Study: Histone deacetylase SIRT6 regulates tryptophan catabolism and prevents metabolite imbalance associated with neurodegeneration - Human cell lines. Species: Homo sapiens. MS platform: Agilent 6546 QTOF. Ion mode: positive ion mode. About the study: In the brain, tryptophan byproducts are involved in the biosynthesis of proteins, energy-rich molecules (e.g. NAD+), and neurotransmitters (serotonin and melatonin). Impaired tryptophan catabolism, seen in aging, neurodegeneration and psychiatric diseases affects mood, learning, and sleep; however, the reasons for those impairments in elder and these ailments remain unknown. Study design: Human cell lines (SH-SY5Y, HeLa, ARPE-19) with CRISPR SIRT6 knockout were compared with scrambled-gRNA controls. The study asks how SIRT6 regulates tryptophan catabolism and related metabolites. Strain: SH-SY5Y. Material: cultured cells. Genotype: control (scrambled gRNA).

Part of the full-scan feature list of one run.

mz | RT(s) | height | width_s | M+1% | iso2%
168.026 | 206 | 1.3e4 | 6 | - | -
758.045 | 206 | 1.3e4 | 9 | - | -
166.691 | 206 | 1.3e4 | 11 | - | -
168.042 | 206 | 1.2e4 | 6 | - | -
77.038 | 208 | 8.2e4 | 10 | - | -
771.231 | 208 | 7.6e4 | 8 | 46 | 11
829.189 | 208 | 6.5e4 | 8 | 43 | 38
455.068 | 208 | 5.9e4 | 13 | 21 | 37
534.189 | 208 | 5.9e4 | 9 | 29 | -
168.157 | 208 | 5.4e4 | 6 | - | -
700.087 | 208 | 4.7e4 | 8 | 39 | 67
613.151 | 208 | 4.6e4 | 8 | 67 | -
148.076 | 208 | 4.5e4 | 11 | - | -
518.212 | 208 | 4.4e4 | 8 | 41 | 23
572.144 | 208 | 3.5e4 | 9 | 31 | -
295.128 | 208 | 3.3e4 | 18 | - | -
887.148 | 208 | 3.3e4 | 8 | 49 | 69
550.162 | 208 | 3.1e4 | 8 | 41 | 33
685.280 | 208 | 3.0e4 | 9 | 49 | -
746.119 | 208 | 2.9e4 | 11 | 32 | -
166.863 | 208 | 2.9e4 | 9 | - | -
166.878 | 208 | 2.9e4 | 8 | - | -
246.144 | 208 | 2.8e4 | 8 | - | -
166.872 | 208 | 2.7e4 | 8 | - | -
166.797 | 208 | 2.2e4 | 5 | - | -
166.809 | 208 | 2.2e4 | 9 | - | -
513.027 | 208 | 2.2e4 | 14 | - | -
556.171 | 208 | 2.0e4 | 9 | 44 | -
387.121 | 208 | 2.0e4 | 6 | - | -
490.640 | 208 | 1.9e4 | 6 | 51 | -
166.777 | 208 | 1.9e4 | 9 | - | -
166.574 | 208 | 1.8e4 | 10 | - | -
166.759 | 208 | 1.8e4 | 9 | - | -
166.739 | 208 | 1.8e4 | 5 | - | -
672.107 | 208 | 1.8e4 | 6 | 57 | -
244.024 | 208 | 1.7e4 | 6 | - | -
584.672 | 208 | 1.7e4 | 6 | - | -
168.074 | 208 | 1.7e4 | 8 | - | -
519.620 | 208 | 1.7e4 | 6 | 68 | -
739.026 | 208 | 1.7e4 | 11 | - | -
